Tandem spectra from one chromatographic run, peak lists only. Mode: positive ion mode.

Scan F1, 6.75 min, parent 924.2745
924.2678:13 860.6187:100 445.1196:2 429.0887:2 371.1014:4 355.0708:3 184.0739:11

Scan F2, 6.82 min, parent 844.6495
844.6549:15 810.6040:19 786.6030:100 184.0738:43

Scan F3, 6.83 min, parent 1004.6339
1004.6300:24 980.6293:15 810.6026:100 786.6024:83 184.0735:14

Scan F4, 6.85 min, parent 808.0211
788.6096:100 787.6072:4 786.6016:2 186.0786:11 185.0769:26 184.0741:76

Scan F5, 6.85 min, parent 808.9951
806.0267:7 788.6089:20 749.5112:100 625.5173:80 603.5361:20 184.0735:15 146.9817:9

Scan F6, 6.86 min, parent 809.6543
807.0318:7 786.6044:7 750.5155:100 749.5118:38 626.5213:73 625.5186:40 604.5396:18 603.5366:10 184.0738:43 146.9818:9

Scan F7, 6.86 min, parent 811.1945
809.5914:8 809.0385:5 808.0359:2 750.5132:2 185.0764:12 184.0736:100

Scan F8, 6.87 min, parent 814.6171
814.6201:100 812.0438:1 811.6055:22 810.6011:6 186.0782:3 185.0766:6 184.0740:25

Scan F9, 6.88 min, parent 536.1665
536.1674:100 519.1422:31 519.1257:5 503.1050:49 415.0361:32 359.0344:25 344.9817:15 341.0071:8 326.9608:7 299.0607:52 299.0365:2 297.0834:2 281.0508:83 267.0037:5 265.0225:7 239.0963:6 221.0803:5 167.0543:11 149.0457:22 147.0663:22 73.0485:7

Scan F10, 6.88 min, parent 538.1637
538.1709:29 536.1661:88 521.1417:3 519.1632:4 519.1349:26 505.1050:10 503.1056:28 433.0481:3 417.0345:12 416.0434:4 415.0370:26 359.0304:12 344.9779:29 343.0067:3 341.0185:3 301.0613:13 300.0643:4 299.0612:100 283.0390:11 281.0529:23 266.9994:3 265.0143:6 264.2670:4 239.0960:10 223.0669:6 221.0869:4 167.0541:8 149.0443:9

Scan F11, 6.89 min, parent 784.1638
774.6022:100 184.0730:30

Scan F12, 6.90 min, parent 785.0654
783.5641:8 782.5634:2 774.6003:100 185.0754:2 184.0731:87

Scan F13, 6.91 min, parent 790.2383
788.6077:10 788.1120:3 787.5999:3 787.1171:5 747.4930:11 649.5166:20 627.5302:3 187.0808:4 186.0770:31 185.0765:40 184.0731:100

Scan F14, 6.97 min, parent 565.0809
565.0847:8 371.0542:100 353.0424:3 329.0064:11 310.9943:5 268.9483:2 237.0821:35 195.0357:55

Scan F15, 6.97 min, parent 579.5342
579.5333:100 565.0865:7 371.0546:80 353.0496:2 329.0071:11 310.9955:3 268.9509:3 253.2526:2 237.0826:8 195.0361:27

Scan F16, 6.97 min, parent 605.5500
605.5488:100 579.5355:95 577.7216:2 565.0858:3 411.0412:5 371.0537:31 329.0114:4 310.9957:2 237.0858:4 217.0181:5 195.0356:5

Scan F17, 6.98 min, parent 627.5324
627.5334:45 605.5480:100 579.5349:54 565.0867:2 411.0539:4 371.0555:16 341.3039:5 217.0181:6

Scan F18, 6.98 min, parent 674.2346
674.2296:21 663.5536:100 663.5114:3 663.4288:3 627.5857:4 627.5354:50 616.1779:71 614.1855:4 605.5499:87 579.5346:44 565.0861:3 557.1704:2 371.0535:10 341.3063:11 217.0177:2

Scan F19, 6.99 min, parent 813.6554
811.0508:9 768.5594:49 720.5936:5 627.5366:77 341.3065:9 185.0765:18 184.0736:100

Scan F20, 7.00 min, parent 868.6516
868.6537:23 862.6342:41 820.6211:9 813.6208:4 810.6022:100 184.0734:13

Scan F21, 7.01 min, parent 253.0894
253.0891:7 195.0362:100 152.9891:2 134.9780:2 116.9686:31 59.0637:36

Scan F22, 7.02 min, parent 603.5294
603.5319:100 371.2577:2 371.0549:66 353.0439:5 329.0058:16 310.9965:10 268.9491:6 253.0910:1 195.0359:46 184.8537:2

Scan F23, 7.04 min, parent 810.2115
810.2070:76 808.0406:6 797.6288:47 616.1780:73 184.0737:100

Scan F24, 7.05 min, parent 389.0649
389.0650:3 371.0546:14 195.0362:100 116.9681:12

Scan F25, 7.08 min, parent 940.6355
858.6004:22 818.6089:100 799.5263:4 760.5852:8 759.5380:9 746.6060:65 675.5343:2 635.5499:3 184.0731:10

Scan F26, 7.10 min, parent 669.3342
669.3340:10 661.5380:100 661.4358:4 656.5926:4 621.5450:23 610.5894:34 574.5168:19 355.2858:2 341.3069:4

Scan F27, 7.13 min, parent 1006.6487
1006.6465:14 858.6021:100 812.6174:37 800.6182:4 799.5263:29 675.5321:31 653.5494:3 184.0730:4

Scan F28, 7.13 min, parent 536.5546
534.8456:4 518.5208:14 516.5155:42 506.5229:5 284.2861:5 283.2819:8 282.2802:4 271.2834:2 266.2747:36 265.2724:64 264.2687:100 254.2725:4 253.2720:8 252.2686:3

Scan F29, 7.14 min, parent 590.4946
590.4902:10 536.5316:100 518.5223:12 516.5106:11 506.5190:5 284.2886:3 283.2838:5 282.2793:4 266.2762:20 265.2719:45 264.2696:32 254.2746:4 253.2724:5 252.2679:2

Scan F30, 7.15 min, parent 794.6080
794.5983:100 776.5613:32 762.6013:4 653.5511:37 635.5416:3 392.2919:7 385.2747:15 184.0729:13

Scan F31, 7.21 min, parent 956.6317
956.6348:35 862.6331:11 762.6036:100 184.0730:9

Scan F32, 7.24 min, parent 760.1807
758.1986:2 728.5592:100 710.5469:2 619.5565:4 618.5522:3 587.5414:11 579.5365:52 392.2936:18 390.2744:2 339.2900:4 337.2748:35 294.3164:2 185.0760:3 184.0733:77

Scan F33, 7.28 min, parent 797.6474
795.1048:2 788.6190:45 784.5851:8 656.5711:14 524.3719:3 185.0766:7 184.0738:100

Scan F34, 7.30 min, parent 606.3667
604.4089:13 579.5396:17 550.2584:38 494.1949:23 493.1926:8 438.1332:8 362.1014:8 361.0977:9 344.0912:12 343.0879:15 336.1825:86 335.1789:69 298.1299:16 297.1270:19 280.1191:86 279.1158:100 272.2105:47 271.2073:36 244.1789:9 243.1757:8 241.0637:13 224.0561:22 223.0531:41 216.1472:14 215.1441:18 214.1678:7 213.1648:8 159.0808:7

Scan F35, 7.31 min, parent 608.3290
608.3261:100 606.3205:29 552.2611:2 494.1959:3 362.1010:2 361.0979:2 344.0924:3 343.0872:4 338.1870:3 337.1843:4 336.1819:7 335.1785:4 298.1286:3 297.1270:3 282.1239:2 281.1222:4 280.1188:23 279.1156:23 272.2108:7 271.2073:5 244.1777:2 242.0663:2 241.0641:3 225.0634:2 224.0557:8 223.0524:13 216.1464:3 215.1437:3

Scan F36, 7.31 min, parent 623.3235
623.3277:21 617.5168:50 617.1798:100 608.5409:2 608.3224:97 607.3272:3 606.3204:13 599.5045:3 567.2667:3 558.1675:21 552.2596:3 543.4788:2 499.1599:7 494.1958:3 417.1626:2 339.2917:3 337.2704:3 337.1882:3 336.1820:4 335.2561:2 297.1288:3 281.1230:2 280.1145:4 279.1167:5 272.2091:3 271.2081:3 224.0561:2 215.1493:3

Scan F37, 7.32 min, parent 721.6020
580.5386:100 579.5362:22

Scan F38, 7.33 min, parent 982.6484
982.6514:41 838.6368:97 788.6199:100 184.0737:23

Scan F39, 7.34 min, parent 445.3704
445.3670:100 427.3410:3 385.3530:6 307.2984:11 307.2782:6 289.2892:26 273.1823:8 231.1469:5 231.1362:2 221.1149:14 217.0203:5 203.1057:9 193.0831:9 191.1782:4 191.1411:9 165.0993:2 165.0890:10 165.0527:10 163.1455:6 153.1630:6 151.0727:4 149.1333:6 139.0752:38 137.0614:9 135.1152:14 125.1308:4 85.1030:6

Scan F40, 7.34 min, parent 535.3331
535.3328:100 517.5185:8 445.3675:79 444.9967:5 441.3042:6 427.3725:5 417.3625:5 414.9610:5 399.3718:3 385.3488:3 363.1682:3 345.3116:4 343.2126:4 307.3012:16 291.1090:14 289.2889:6 265.2748:6 264.2669:9 252.2717:4 235.0494:12 207.1340:3 195.0338:6 189.1319:7 177.1051:6 165.0876:4 147.1164:12 139.0743:4 137.0629:5

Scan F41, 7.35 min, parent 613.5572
613.5499:56 535.5344:19 535.4555:3 535.3353:100 479.2747:4 445.3728:22 427.3585:5 417.3617:7 399.3701:6 291.1162:7 289.2927:4 265.2708:9 264.2696:13 235.0523:8 71.0885:2

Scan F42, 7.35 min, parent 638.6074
638.6109:100 621.3181:2 613.5579:20 613.4764:4 535.5300:4 535.4662:1 535.4166:1 535.3318:20 479.2789:1 475.3086:1 445.3690:6 419.2341:1 403.3649:1 311.2958:16 283.2641:17 265.2727:2 264.2739:1 235.0507:1

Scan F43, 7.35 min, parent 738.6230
738.6231:18 730.5766:64 638.6091:7 589.5560:100 264.2685:3

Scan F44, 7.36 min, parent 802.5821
802.5760:53 759.5339:7 738.6281:33 738.5914:5 738.5470:3 730.5775:70 661.5542:2 638.6075:6 613.5552:2 589.5562:100 558.5616:3 264.2691:8 185.0748:2 184.0728:7

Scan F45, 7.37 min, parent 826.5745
807.6310:100 802.6534:2 802.5820:13 767.5068:16 748.5609:10 738.6272:5 730.5793:6 632.1743:5 624.5702:7 589.5567:8 184.0728:31

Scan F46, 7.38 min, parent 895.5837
895.5795:91 837.6202:6 833.6533:100 833.5845:15 833.1925:3 826.6231:4 810.6003:45 774.5800:24 774.5135:3 751.5269:7 650.5828:20 650.5216:3 627.5347:3

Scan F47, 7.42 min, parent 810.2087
810.2088:100 804.6317:18 751.5270:9 627.5330:6 616.1785:94 605.5506:3 557.1657:2 184.0733:9

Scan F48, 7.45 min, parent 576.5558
576.5536:19 565.0835:9 371.0551:100 353.0413:3 329.0075:16 310.9982:7 268.9496:3 195.1229:5 195.0358:25

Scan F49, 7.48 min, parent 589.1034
589.1038:8 395.0733:85 371.0557:100 353.0424:6 329.0077:23 310.9974:9 268.9504:9 219.0553:17 201.0443:24 195.0362:63 184.8563:5

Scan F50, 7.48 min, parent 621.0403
621.0403:100 603.0312:39 602.5901:1 589.5262:2 589.4802:9 589.1047:3 500.9257:2 463.0317:2 445.0217:49 427.0123:35 402.9741:2 395.0732:54 371.0549:27 360.9320:4 353.0434:2 342.9189:7 329.0067:5 324.9096:5 310.9940:2 269.0055:3 268.9552:1 262.2537:2 250.9925:4 232.9830:4 219.0557:14 201.0449:9 195.0363:8 146.8750:4

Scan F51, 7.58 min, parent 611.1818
611.1851:23 594.5192:7 593.5099:3 576.5078:100 575.5047:55 356.0717:7 355.0717:6 340.2942:5 339.2907:7 338.2784:34 337.2751:53 314.2788:34 313.2750:63 311.2596:5 264.2418:2 263.2377:5

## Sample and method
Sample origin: Mus musculus
Treatment: Mediterranean diet (maternal)
Method: QTOF positive mode
Time: 10.4 months of age
Material: plasma
Dataset: Metabolomics Workbench ST000779 - GNPS - Lipidomics pilot project for mice exposure to bisphenol A and high fat diets
